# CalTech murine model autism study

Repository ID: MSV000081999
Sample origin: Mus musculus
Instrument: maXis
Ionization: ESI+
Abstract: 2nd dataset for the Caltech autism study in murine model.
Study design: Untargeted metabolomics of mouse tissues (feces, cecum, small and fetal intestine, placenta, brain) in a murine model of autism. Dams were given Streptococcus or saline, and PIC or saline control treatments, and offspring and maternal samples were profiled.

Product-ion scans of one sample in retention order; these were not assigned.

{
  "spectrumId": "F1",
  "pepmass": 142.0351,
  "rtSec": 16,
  "peakList": [[142.0373,100],[119.0179,45],[137.0273,31],[111.0046,15],[138.0354,9],[98.9735,7],[124.0315,6]]
}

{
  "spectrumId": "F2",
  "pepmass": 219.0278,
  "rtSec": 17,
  "peakList": [[219.0298,100],[200.1278,52],[161.0285,46],[129.0027,44],[191.0401,40],[177.0201,40],[179.0427,35],[177.0447,35],[148.0605,34],[173.0976,32],[173.0295,31],[202.0743,31],[200.0888,29],[178.0293,25]]
}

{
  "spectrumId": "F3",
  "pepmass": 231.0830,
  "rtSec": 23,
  "peakList": [[231.0835,100],[208.9685,23],[144.9590,17],[190.9585,12],[191.1029,12],[191.0394,12],[222.9890,11],[157.1241,11],[114.0675,10],[188.1230,10],[189.0117,10],[101.0236,10],[142.0487,10],[180.9986,9]]
}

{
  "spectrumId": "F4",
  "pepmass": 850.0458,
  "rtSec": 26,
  "peakList": [[808.0043,100],[850.0450,35],[809.0030,18],[675.9733,7],[247.9247,5],[655.9641,5],[175.9889,4],[451.9529,4],[431.9627,4],[471.9630,4]]
}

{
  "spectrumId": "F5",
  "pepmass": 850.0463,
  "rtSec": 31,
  "peakList": [[808.0009,100],[850.0446,45],[809.0105,39],[675.9858,20],[807.9258,9],[431.9455,8],[563.9650,6],[583.9685,6],[543.9573,6],[593.0228,5],[279.1705,4],[695.9926,4],[326.8915,4],[635.9684,4]]
}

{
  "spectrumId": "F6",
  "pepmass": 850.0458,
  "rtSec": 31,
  "peakList": [[807.9988,100],[850.0477,38],[809.0157,23],[675.9749,15],[810.0113,7],[807.9335,6],[563.9744,6],[543.9608,5],[248.9155,4],[696.5917,4],[355.0054,4],[387.6777,3],[410.9784,3],[412.9427,3]]
}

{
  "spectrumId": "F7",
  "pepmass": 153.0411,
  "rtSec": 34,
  "peakList": [[153.0389,100],[137.0426,6],[107.0532,5],[134.9409,5],[128.0501,4],[146.0127,4],[148.9694,3]]
}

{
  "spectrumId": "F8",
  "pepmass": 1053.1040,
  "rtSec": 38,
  "peakList": [[922.0103,100],[923.0215,35],[138.0881,16],[129.0502,15],[130.0558,11],[558.4401,10],[834.0797,9],[451.1453,7],[735.6271,7],[902.9937,7],[121.0665,7],[133.0617,7],[867.3098,7],[319.0611,6]]
}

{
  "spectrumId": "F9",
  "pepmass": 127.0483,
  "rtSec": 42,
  "peakList": [[127.0504,100],[84.9591,48],[110.0961,11],[102.9693,9]]
}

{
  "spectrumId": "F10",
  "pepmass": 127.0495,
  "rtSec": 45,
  "peakList": [[127.0489,100],[84.9601,11],[120.9859,9]]
}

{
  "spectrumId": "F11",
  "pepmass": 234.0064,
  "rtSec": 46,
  "peakList": [[192.9800,100],[174.9687,21],[132.9575,20],[150.9712,20],[217.1032,15],[225.0289,14],[210.9876,13],[168.9795,12],[173.9870,10],[169.0652,10],[212.9659,9],[86.0962,9],[190.9844,8],[170.1424,8]]
}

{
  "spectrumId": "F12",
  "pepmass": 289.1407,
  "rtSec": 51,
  "peakList": [[289.1385,100],[163.1037,14],[156.0685,14],[253.1304,14],[163.0143,12],[201.0041,12],[228.1429,11],[234.1459,11],[137.0078,10],[228.9749,10],[97.0642,10],[145.0528,10],[145.0790,10],[249.0496,10]]
}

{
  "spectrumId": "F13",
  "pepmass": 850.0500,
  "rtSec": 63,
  "peakList": [[808.0028,100],[850.0507,33],[809.0041,17],[675.9788,9],[563.9654,7],[650.0356,6],[247.0133,6],[543.9608,6],[674.0248,5],[810.0033,5],[328.9650,5],[317.9399,4],[357.9510,4],[359.9464,4]]
}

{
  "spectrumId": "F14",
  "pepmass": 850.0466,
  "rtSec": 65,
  "peakList": [[807.9986,100],[850.0471,39],[808.9976,17],[675.9798,10],[655.9678,6],[693.9874,6],[451.9605,5],[810.0107,4],[359.9450,4],[563.9697,4],[245.9429,4],[227.9310,4],[543.9752,3],[695.9761,3]]
}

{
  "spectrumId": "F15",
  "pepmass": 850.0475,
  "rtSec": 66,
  "peakList": [[808.0020,100],[850.0540,35],[808.9964,16],[675.9777,9],[451.9489,8],[543.9631,7],[676.9809,7],[809.9965,4],[299.9238,4],[245.9542,4],[693.9951,4],[411.9467,3]]
}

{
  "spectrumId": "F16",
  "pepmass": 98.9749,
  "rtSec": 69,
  "peakList": [[98.9759,100],[98.0665,13]]
}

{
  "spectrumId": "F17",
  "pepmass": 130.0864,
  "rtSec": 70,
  "peakList": [[130.0840,100],[101.0671,18],[84.9602,18],[127.0396,15],[127.0175,13],[113.0599,11],[111.0438,11],[118.9424,9],[116.9844,9],[106.9186,8]]
}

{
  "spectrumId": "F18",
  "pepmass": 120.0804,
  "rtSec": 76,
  "peakList": [[120.0808,100],[119.0894,15],[119.0620,7],[120.0360,7],[120.1087,6]]
}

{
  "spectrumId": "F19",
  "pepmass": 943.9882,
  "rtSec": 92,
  "peakList": [[943.9907,100],[336.9718,12],[669.1422,12],[335.7293,11],[315.1509,10],[716.0442,10],[397.9279,10],[657.3420,9],[438.9717,9],[266.1013,8],[368.1349,8],[782.9882,8],[319.9288,8],[365.6927,8]]
}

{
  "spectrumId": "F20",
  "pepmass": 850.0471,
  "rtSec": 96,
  "peakList": [[808.0007,100],[850.0453,25],[809.0037,14],[675.9820,11],[695.9901,10],[247.9309,5],[774.0969,5],[848.3667,4],[320.9386,4],[272.0869,4],[700.9417,4],[792.7803,4],[459.1425,4],[480.0312,4]]
}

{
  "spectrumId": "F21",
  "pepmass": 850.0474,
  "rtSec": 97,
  "peakList": [[808.0002,100],[850.0546,20],[809.0098,15],[675.9709,9],[563.9730,7],[431.9367,6],[655.9685,6],[810.0112,5],[676.9728,5],[245.9361,4],[297.9336,4],[693.9996,4],[444.0175,3],[567.2776,3]]
}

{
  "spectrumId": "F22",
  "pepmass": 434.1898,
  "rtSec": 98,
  "peakList": [[434.1893,100],[323.1270,15],[168.1140,12],[220.0219,11],[241.0645,10],[392.1795,10],[204.1218,10],[244.0285,10],[342.0716,10],[187.0676,10],[349.0200,10],[240.1666,9],[339.0879,9],[77.0053,9]]
}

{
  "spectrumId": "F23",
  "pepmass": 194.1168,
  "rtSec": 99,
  "peakList": [[194.1145,100],[171.9889,33],[135.0415,17],[89.0580,14],[86.0971,11],[171.1197,11],[132.9575,10],[160.9758,9],[133.0828,9],[178.0501,8],[188.9236,8],[133.0291,8],[153.9765,8],[154.0802,8]]
}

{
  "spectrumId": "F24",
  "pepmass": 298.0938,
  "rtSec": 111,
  "peakList": [[296.1684,100],[262.0743,83],[296.1458,70],[230.9798,68],[192.0284,63],[194.0823,57],[247.0096,55],[264.0816,52],[188.1189,51],[296.1140,50],[163.0392,48],[170.0433,48],[152.0433,43],[187.0443,42]]
}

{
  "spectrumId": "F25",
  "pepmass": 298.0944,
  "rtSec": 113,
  "peakList": [[254.9955,100],[136.0625,66],[236.1040,36],[178.0637,23],[264.0800,22],[246.0786,22],[176.0692,21],[245.9923,20],[278.1121,20],[289.1230,20],[175.0374,19],[296.1072,19],[212.0851,18],[82.0668,18]]
}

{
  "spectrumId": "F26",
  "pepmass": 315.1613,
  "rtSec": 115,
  "peakList": [[114.0651,100],[116.0704,97],[150.0618,67],[149.0589,62],[200.0930,58],[269.1855,57],[313.1744,56],[254.1592,55],[298.1289,55],[295.0979,52],[167.0940,52],[123.1178,50],[257.1470,50],[184.0740,48]]
}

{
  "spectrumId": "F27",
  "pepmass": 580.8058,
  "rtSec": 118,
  "peakList": [[404.2508,100],[234.1468,39],[441.2288,36],[129.1018,23],[405.2522,17],[341.1577,17],[147.1142,16],[130.0875,14],[143.1159,14],[359.1386,14],[291.1368,13],[135.0426,13],[167.0748,12],[423.2285,12]]
}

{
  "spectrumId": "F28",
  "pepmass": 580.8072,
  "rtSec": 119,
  "peakList": [[404.2455,100],[147.1136,65],[405.2523,39],[441.2289,37],[234.1459,36],[153.0529,32],[277.1137,30],[373.1902,29],[578.2332,27],[423.2193,26],[579.2772,25],[355.1578,25],[579.1630,25],[318.1655,20]]
}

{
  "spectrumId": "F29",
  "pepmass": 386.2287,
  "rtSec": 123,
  "peakList": [[386.2281,100],[384.2183,24],[340.2206,17],[243.1546,11],[341.2311,11],[378.1752,10],[226.1074,9],[110.0704,9],[181.0492,9],[368.1560,9],[360.1356,8],[367.0889,7],[95.0604,7],[166.0914,7]]
}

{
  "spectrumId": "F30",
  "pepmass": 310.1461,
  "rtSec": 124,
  "peakList": [[310.1485,100],[270.0385,39],[146.0256,35],[292.1056,30],[206.1230,29],[293.1607,20],[143.1181,19],[148.1482,17],[162.0552,17],[236.0960,17],[241.1009,16],[136.0659,16],[188.1109,16],[271.1239,15]]
}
